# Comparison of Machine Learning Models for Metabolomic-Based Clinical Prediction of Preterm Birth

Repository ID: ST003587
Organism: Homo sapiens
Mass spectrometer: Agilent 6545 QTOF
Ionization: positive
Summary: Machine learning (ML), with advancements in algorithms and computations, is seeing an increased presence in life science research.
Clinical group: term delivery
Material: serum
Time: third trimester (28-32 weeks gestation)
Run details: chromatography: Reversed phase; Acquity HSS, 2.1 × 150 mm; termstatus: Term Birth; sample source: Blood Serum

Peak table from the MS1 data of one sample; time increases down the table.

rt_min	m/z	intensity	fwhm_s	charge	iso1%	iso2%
1.27	305.082	9.3e2	3	-	-	-
1.27	233.116	9.3e2	3	-	-	-
1.27	206.138	9.1e2	4	-	-	-
1.27	247.078	8.8e2	6	-	-	-
1.27	230.137	8.2e2	3	-	-	-
1.27	574.291	8.0e2	3	-	-	-
1.27	246.134	7.6e2	3	-	-	-
1.27	95.024	7.2e2	3	-	-	-
1.27	247.129	7.2e2	3	-	-	-
1.27	157.097	7.1e2	4	-	-	-
1.27	167.090	6.8e2	4	-	-	-
1.27	285.179	6.8e2	3	-	-	-
1.27	231.138	6.7e2	3	-	-	-
1.27	297.012	6.6e2	3	-	-	-
1.27	286.094	6.6e2	2	-	-	-
1.27	467.055	6.5e2	3	-	-	-
1.27	170.081	6.3e2	3	-	-	-
1.27	263.109	6.2e2	4	-	-	-
1.27	171.148	6.1e2	4	-	-	-
1.27	329.132	5.9e2	3	-	-	-
1.27	155.081	5.9e2	4	-	-	-
1.27	381.134	5.7e2	3	-	-	-
1.27	292.138	5.7e2	2	-	-	-
1.28	276.143	4.4e3	3	1	12	-
1.28	214.068	4.0e3	8	-	-	-
1.28	231.083	3.9e3	8	-	-	-
1.28	180.101	3.8e3	4	1	13	-
1.28	241.154	2.5e3	6	1	21	-
1.28	174.991	2.0e3	8	-	-	-
1.28	166.085	1.8e3	3	-	-	-
1.28	152.069	1.6e3	8	-	-	-
1.28	113.033	1.4e3	3	-	-	-
1.28	244.125	1.2e3	4	-	-	-
1.28	303.030	9.3e2	5	-	-	-
1.28	219.017	8.7e2	5	-	-	-
1.28	162.017	8.4e2	7	-	-	-
1.28	326.121	8.3e2	3	-	-	-
1.28	212.999	8.2e2	5	-	-	-
1.28	102.127	8.1e2	3	-	-	-
1.28	217.097	8.1e2	4	-	-	-
1.28	273.093	8.0e2	7	-	-	-
1.28	125.072	7.4e2	4	-	-	-
1.28	405.025	7.2e2	3	-	-	-
1.28	337.146	7.1e2	5	-	-	-
1.28	243.136	6.9e2	4	-	-	-
1.28	181.047	6.8e2	6	-	-	-
1.28	124.507	6.7e2	4	-	-	-
1.28	223.106	6.6e2	3	-	-	-
1.28	196.096	5.9e2	3	-	-	-
1.28	242.138	5.8e2	7	-	-	-
1.28	176.127	5.8e2	3	-	-	-
1.28	117.054	5.8e2	3	-	-	-
1.28	89.071	2.8e3	5	-	-	-
1.28	261.093	1.5e3	7	-	-	-
1.28	236.998	1.5e3	5	-	-	-
1.28	276.215	1.5e3	5	-	-	-
1.28	184.058	1.4e3	6	-	-	-
1.28	316.136	9.6e2	5	1	33	-
1.28	254.100	7.6e2	6	-	-	-
1.28	233.981	7.4e2	5	-	-	-
1.28	323.027	7.2e2	6	-	-	-
1.28	305.120	6.8e2	8	-	-	-
1.28	130.525	6.3e2	6	-	-	-
1.29	174.121	3.8e3	4	-	-	-
1.29	217.068	3.7e3	7	-	-	-
1.29	172.039	2.5e3	6	-	-	-
1.29	245.099	2.1e3	8	-	-	-
1.29	119.036	1.0e3	7	-	-	-
1.29	233.099	8.0e2	6	-	-	-
1.29	226.068	7.0e2	10	-	-	-
1.29	139.074	6.9e2	7	-	-	-
1.29	226.045	6.0e2	6	-	-	-
1.30	111.053	1.5e3	5	-	-	-
1.30	350.083	7.8e2	20	-	-	-
1.30	209.089	7.7e2	7	-	-	-
1.30	165.012	7.5e2	7	-	-	-
1.30	110.975	6.7e2	8	-	-	-
1.30	160.031	6.5e2	8	-	-	-
1.30	235.997	6.1e2	9	-	-	-
1.31	234.999	1.1e3	7	-	-	-
1.31	295.065	8.5e2	6	-	-	-
1.31	128.986	7.1e2	7	-	-	-
1.32	175.108	2.3e3	5	-	-	-
1.32	193.973	1.6e3	5	-	-	-
1.32	244.993	3.7e3	7	-	-	-
1.32	143.032	1.5e3	8	-	-	-
1.32	170.012	1.1e3	8	-	-	-
1.32	326.991	7.2e2	4	-	-	-
1.33	159.062	3.9e3	7	-	-	-
1.33	176.029	1.0e3	8	-	-	-
1.34	156.138	3.1e3	9	1	11	-
1.35	357.006	8.7e2	6	-	-	-
1.36	337.040	1.8e3	13	-	-	-
1.36	176.066	8.0e2	7	-	-	-
1.36	209.059	7.3e2	18	-	-	-
1.37	200.089	1.9e3	9	-	-	-
1.37	229.067	2.1e3	9	-	-	-
1.37	213.036	7.3e2	6	-	-	-
1.37	216.050	6.2e2	9	-	-	-
1.38	259.024	7.6e2	14	-	-	-
1.42	269.054	1.8e3	12	-	-	-
1.43	97.969	7.4e2	86	-	-	-
1.43	137.019	8.6e2	14	-	-	-
1.45	188.000	1.0e3	15	-	-	-
1.46	86.517	2.0e3	15	-	-	-
1.46	112.530	1.3e3	16	-	-	-
1.46	94.504	9.5e2	15	-	-	-
1.46	219.017	6.4e2	6	-	-	-
1.47	133.033	3.3e3	6	-	-	-
1.47	117.054	1.3e3	4	-	-	-
1.47	163.015	7.2e2	7	-	-	-
1.48	172.059	9.7e2	6	-	-	-
1.48	286.044	7.1e2	12	-	-	-
1.49	191.971	6.2e2	12	-	-	-
1.50	66.004	1.5e3	57	-	-	-
1.51	224.127	7.3e2	6	-	-	-
1.51	249.028	1.1e3	5	-	-	-
1.51	162.997	6.9e2	6	-	-	-
1.52	276.143	3.7e3	10	1	14	-
1.52	213.123	1.7e3	6	-	-	-
1.52	228.084	1.5e3	11	-	-	-
1.53	176.029	9.2e2	6	-	-	-
1.53	243.083	4.0e3	9	-	-	-
1.53	215.088	2.6e3	7	-	-	-
1.53	196.097	9.1e2	6	-	-	-
1.53	365.140	6.1e2	9	-	-	-
1.54	316.135	1.5e3	7	-	-	-
1.54	291.069	1.7e3	8	-	-	-
1.54	327.190	9.5e2	9	-	-	-
1.54	152.031	6.6e2	8	-	-	-
1.55	250.104	2.4e3	5	1	14	-
1.55	191.023	6.2e2	7	-	-	-
1.57	154.084	1.5e3	5	-	-	-
1.57	216.054	9.0e2	7	-	-	-
1.58	176.066	2.7e3	6	-	-	-
1.58	109.076	2.8e3	5	-	-	-
1.58	262.096	9.5e2	7	-	-	-
1.59	163.047	1.3e3	7	-	-	-
1.59	100.075	7.7e2	8	-	-	-
1.59	312.119	6.9e2	6	-	-	-
1.60	254.109	5.8e2	4	-	-	-
1.61	261.093	2.7e3	7	-	-	-
1.61	258.095	6.9e2	6	-	-	-
1.62	232.129	2.7e3	6	-	-	-
1.63	234.133	9.0e2	10	-	-	-
1.63	98.059	8.4e2	5	-	-	-
1.63	212.089	2.8e3	6	1	11	-
1.63	260.112	1.2e3	6	-	-	-
1.64	124.075	7.4e2	8	-	-	-
1.64	136.040	6.0e2	6	-	-	-
1.65	155.118	7.7e2	4	-	-	-
1.65	289.149	3.3e3	6	1	16	-
1.68	251.135	8.1e2	8	-	-	-
1.69	203.088	9.5e2	6	-	-	-
1.69	241.067	9.0e2	7	-	-	-
1.69	186.055	8.1e2	6	-	-	-
1.70	141.958	3.8e3	106	-	-	-
1.70	204.123	1.3e3	7	-	-	-
1.71	152.069	2.1e3	12	-	-	-
1.72	225.123	1.6e3	7	-	-	-
1.72	150.052	1.2e3	10	-	-	-
1.73	247.105	1.0e3	7	-	-	-
1.73	88.932	8.7e2	77	-	-	-
1.73	185.078	1.5e3	7	-	-	-
1.73	245.099	1.4e3	12	-	-	-
1.73	200.127	1.2e3	6	-	-	-
1.73	165.063	6.9e2	6	-	-	-
1.74	88.076	1.1e3	5	-	-	-
1.74	146.117	7.3e2	4	-	-	-
1.75	116.012	6.3e2	7	-	-	-
1.76	213.073	2.5e3	7	-	-	-
1.76	175.059	2.0e3	4	-	-	-
1.76	237.034	1.4e3	5	-	-	-
1.76	162.036	1.1e3	7	-	-	-
1.78	219.053	9.8e2	5	-	-	-
1.78	107.541	6.5e2	7	-	-	-
1.79	184.028	1.7e3	6	-	-	-
1.79	190.045	1.5e3	8	-	-	-
1.79	238.104	7.5e2	8	-	-	-
1.79	277.094	6.7e2	4	-	-	-
1.79	288.074	6.3e2	4	-	-	-
1.79	354.007	5.7e2	4	-	-	-
1.79	193.997	2.1e3	24	-	-	-
1.79	210.988	7.9e2	6	-	-	-
1.79	225.054	7.7e2	5	-	-	-
1.79	143.001	7.7e2	6	-	-	-
1.80	269.030	2.9e3	4	1	10	-
1.80	275.047	2.4e3	5	-	-	-
1.80	133.051	1.7e3	5	-	-	-
1.80	97.991	1.6e3	5	-	-	-
1.80	253.066	1.1e3	5	-	-	-
1.80	303.035	9.1e2	9	-	-	-
1.80	205.997	6.6e2	5	-	-	-
1.80	247.048	3.1e3	4	-	-	-
1.80	395.058	2.5e3	4	-	-	-
1.80	361.077	2.3e3	5	1	14	-
1.80	56.964	1.0e3	6	-	-	-
1.80	112.990	9.2e2	24	-	-	-
1.80	69.515	8.7e2	5	-	-	-
1.80	262.013	7.3e2	4	-	-	-
1.80	132.043	6.5e2	5	-	-	-
1.80	241.026	6.4e2	6	-	-	-
1.80	521.087	6.1e2	4	-	-	-
1.80	411.029	5.8e2	4	-	-	-
1.81	131.001	4.2e3	7	-	-	-
1.81	113.963	3.4e3	75	-	-	-
1.81	293.053	2.1e3	4	-	-	-
1.81	109.023	1.8e3	6	-	-	-
1.81	72.937	1.7e3	76	-	-	-
1.81	69.033	1.3e3	6	-	-	-
1.81	217.038	1.1e3	6	-	-	-
1.81	281.053	1.0e3	5	-	-	-
1.81	351.094	9.7e2	4	-	-	-
1.81	181.989	9.1e2	7	-	-	-
1.81	339.095	9.1e2	5	-	-	-
1.81	373.076	9.0e2	3	-	-	-
1.81	164.920	8.5e2	6	-	-	-
1.81	118.028	6.5e2	6	-	-	-
1.81	221.060	5.6e2	7	-	-	-
1.82	166.017	2.1e3	5	-	-	-
1.82	150.021	1.5e3	5	-	-	-
1.82	115.075	9.5e2	6	-	-	-
1.82	127.036	6.4e2	6	-	-	-
1.82	190.107	6.0e2	9	-	-	-
1.82	104.025	5.8e2	6	-	-	-
1.82	169.056	1.2e3	5	-	-	-
1.82	327.094	9.9e2	7	-	-	-
1.82	320.025	7.9e2	6	-	-	-
1.82	250.012	6.4e2	7	-	-	-
1.83	216.123	1.2e3	9	-	-	-
1.83	299.106	8.4e2	6	-	-	-
1.83	184.059	8.1e2	10	-	-	-
1.85	293.089	2.1e3	5	-	-	-
1.85	168.122	7.7e2	7	-	-	-
1.86	151.096	3.7e3	7	1	10	-
1.86	252.038	1.0e3	6	-	-	-
1.86	141.049	8.0e2	7	-	-	-
1.87	201.073	1.6e3	15	-	-	-
1.88	189.051	9.0e2	7	-	-	-
1.88	103.086	9.0e2	6	-	-	-
1.89	125.068	8.4e2	6	-	-	-
1.90	133.033	1.4e3	5	-	-	-
1.90	284.111	1.2e3	16	-	-	-
1.90	217.097	1.3e3	14	-	-	-
1.90	255.083	7.7e2	9	-	-	-
1.91	297.091	7.7e2	6	-	-	-
1.91	107.523	7.0e2	6	-	-	-
1.91	143.068	4.2e3	6	-	-	-
1.91	137.998	7.4e2	6	-	-	-
1.92	157.047	3.0e3	6	-	-	-
1.92	116.016	2.0e3	7	-	-	-
1.93	219.017	7.6e2	7	-	-	-
1.94	259.078	1.8e3	12	-	-	-
1.94	235.034	2.4e3	5	-	-	-
1.94	275.109	1.5e3	15	-	-	-
1.94	210.073	1.5e3	6	-	-	-
1.94	293.146	1.1e3	6	-	-	-
1.95	171.020	3.7e3	7	-	-	-
1.96	189.123	6.4e2	7	-	-	-
1.96	139.033	3.0e3	7	-	-	-
1.97	231.083	3.7e3	7	1	10	-
1.97	223.105	2.1e3	8	-	-	-
1.97	90.091	7.5e2	12	-	-	-
1.97	315.041	6.8e2	5	-	-	-
1.97	303.103	6.2e2	15	-	-	-
1.97	138.053	6.1e2	9	-	-	-
1.98	231.017	8.0e2	8	-	-	-
1.98	359.066	6.6e2	5	-	-	-
1.99	225.073	8.3e2	7	-	-	-
1.99	113.523	2.0e3	7	-	-	-
1.99	277.058	1.1e3	7	-	-	-
1.99	167.002	1.1e3	7	-	-	-
1.99	217.038	7.3e2	8	-	-	-
1.99	93.010	7.3e2	7	-	-	-
2.00	184.094	8.0e2	12	-	-	-
2.00	141.071	1.2e3	10	-	-	-
2.00	166.040	7.7e2	6	-	-	-
2.01	204.123	2.3e3	7	-	-	-
2.01	100.075	1.1e3	10	-	-	-
2.01	181.058	9.4e2	7	-	-	-
2.02	223.082	1.1e3	7	-	-	-
2.03	182.079	9.2e2	8	-	-	-
2.03	235.136	6.0e2	12	-	-	-
2.04	228.573	1.2e3	7	-	-	-
2.05	183.062	9.6e2	8	-	-	-
2.05	273.093	7.0e2	12	-	-	-
2.05	261.058	6.4e2	7	-	-	-
2.05	262.127	1.5e3	11	-	-	-
2.06	239.077	1.8e3	9	-	-	-
2.06	195.063	7.3e2	8	-	-	-
2.06	440.173	6.8e2	9	-	-	-
2.08	246.133	1.0e3	12	-	-	-
2.09	181.133	5.9e2	8	-	-	-
2.11	68.993	3.3e3	130	-	-	-
2.11	88.076	8.3e2	8	-	-	-
2.12	144.047	6.1e2	6	-	-	-
2.14	199.057	3.7e3	10	1	8	-
2.14	182.985	1.1e3	104	-	-	-
2.15	122.096	9.4e2	11	-	-	-
2.15	158.026	8.9e2	5	-	-	-
2.15	156.026	7.5e2	6	-	-	-
2.19	168.063	1.1e3	10	-	-	-
2.20	184.058	7.8e2	8	-	-	-
2.20	166.047	7.0e2	12	-	-	-
2.21	248.112	8.7e2	9	-	-	-
2.21	289.124	8.4e2	15	-	-	-
2.21	101.059	1.4e3	6	-	-	-
2.21	227.052	7.0e2	8	-	-	-
2.22	124.075	5.9e2	7	-	-	-
2.23	372.064	7.4e2	7	-	-	-
2.23	299.047	6.9e2	5	-	-	-
2.23	231.083	3.1e3	8	-	-	-
2.23	247.048	2.1e3	6	-	-	-
2.23	328.101	1.3e3	8	-	-	-
2.24	155.001	3.3e3	7	-	-	-
2.24	183.528	1.0e3	8	-	-	-
2.24	240.083	6.8e2	9	-	-	-
2.24	167.056	5.7e2	7	-	-	-
2.25	124.028	2.8e3	7	-	-	-
2.25	277.065	8.1e2	5	-	-	-
2.25	99.044	2.5e3	6	-	-	-
2.25	98.518	1.4e3	6	-	-	-
2.25	210.073	6.6e2	9	-	-	-
2.26	139.036	2.4e3	7	-	-	-
2.26	212.000	6.4e2	7	-	-	-
2.27	157.047	3.1e3	7	-	-	-
2.27	204.123	8.5e2	7	-	-	-
2.27	193.045	7.1e2	7	-	-	-
2.31	106.004	5.8e2	77	-	-	-
2.32	183.062	1.3e3	9	-	-	-
2.33	213.073	3.8e3	10	1	11	-
2.34	143.067	3.1e3	6	-	-	-
2.35	203.088	1.5e3	13	-	-	-
2.35	247.128	5.9e2	8	-	-	-
2.38	156.063	2.3e3	7	-	-	-
2.38	149.020	1.2e3	8	-	-	-
2.40	169.047	1.7e3	14	-	-	-
2.40	228.969	6.7e2	24	-	-	-
2.41	155.068	6.4e2	7	-	-	-
2.42	132.003	3.4e3	167	-	-	-
2.43	186.956	6.3e2	87	-	-	-
2.43	489.228	6.1e2	9	-	-	-
2.44	188.127	6.1e2	10	-	-	-
2.44	245.099	4.1e3	11	1	14	-
2.45	111.091	2.7e3	5	-	-	-
2.45	102.091	6.3e2	5	-	-	-
2.46	367.148	5.8e2	9	-	-	-
2.48	202.143	1.2e3	8	-	-	-
2.48	141.052	8.4e2	4	-	-	-
2.48	136.075	6.7e2	7	-	-	-
2.48	163.034	2.7e3	5	-	-	-
2.48	90.008	6.4e2	96	-	-	-
2.48	217.097	6.1e2	14	-	-	-
2.49	168.063	2.8e3	7	-	-	-
2.49	192.065	7.1e2	7	-	-	-
2.49	203.022	7.0e2	6	-	-	-
2.49	334.172	5.9e2	8	-	-	-
2.50	209.092	3.4e3	8	1	15	-
2.51	187.094	1.5e3	8	-	-	-
2.51	235.136	9.1e2	10	-	-	-
2.51	223.082	8.7e2	7	-	-	-
2.52	215.052	1.4e3	11	-	-	-
2.52	260.148	7.2e2	14	-	-	-
2.52	216.123	7.2e2	7	-	-	-
2.52	306.149	8.8e2	30	-	-	-
2.53	275.109	1.5e3	10	-	-	-
2.54	305.084	9.8e2	9	-	-	-
2.55	283.164	9.1e2	8	-	-	-
2.56	172.097	8.5e2	7	-	-	-
2.56	122.088	1.1e3	7	-	-	-
2.56	102.046	1.0e3	6	-	-	-
2.57	185.078	4.2e3	12	-	-	-
2.57	225.123	2.3e3	12	1	16	-
2.57	119.073	6.9e2	8	-	-	-
2.57	149.060	4.0e3	7	-	-	-
2.57	210.049	2.0e3	7	-	-	-
2.57	296.079	6.0e2	7	-	-	-
2.58	167.067	1.2e3	12	-	-	-
2.58	132.052	5.9e2	6	-	-	-
2.58	188.068	3.6e3	7	1	11	-
2.58	91.054	2.4e3	7	-	-	-
2.58	77.038	2.1e3	8	-	-	-
2.58	243.083	2.1e3	11	-	-	-
2.58	93.070	1.3e3	8	-	-	-
2.58	105.070	9.8e2	7	-	-	-
2.59	282.118	1.4e3	5	-	-	-
2.59	324.160	6.8e2	7	-	-	-
2.59	98.059	5.8e2	8	-	-	-
2.59	250.038	8.3e2	7	-	-	-
2.59	118.065	6.6e2	8	-	-	-
2.61	247.105	5.9e2	9	-	-	-
2.62	189.043	3.7e3	5	-	-	-
2.63	87.080	1.5e3	5	-	-	-
2.63	328.138	2.1e3	16	-	-	-
2.63	118.046	1.7e3	6	-	-	-
2.63	92.535	1.6e3	6	-	-	-
2.63	175.107	9.6e2	8	-	-	-
2.64	101.079	8.4e2	7	-	-	-
2.65	228.091	7.4e2	18	-	-	-
2.65	193.045	6.4e2	7	-	-	-
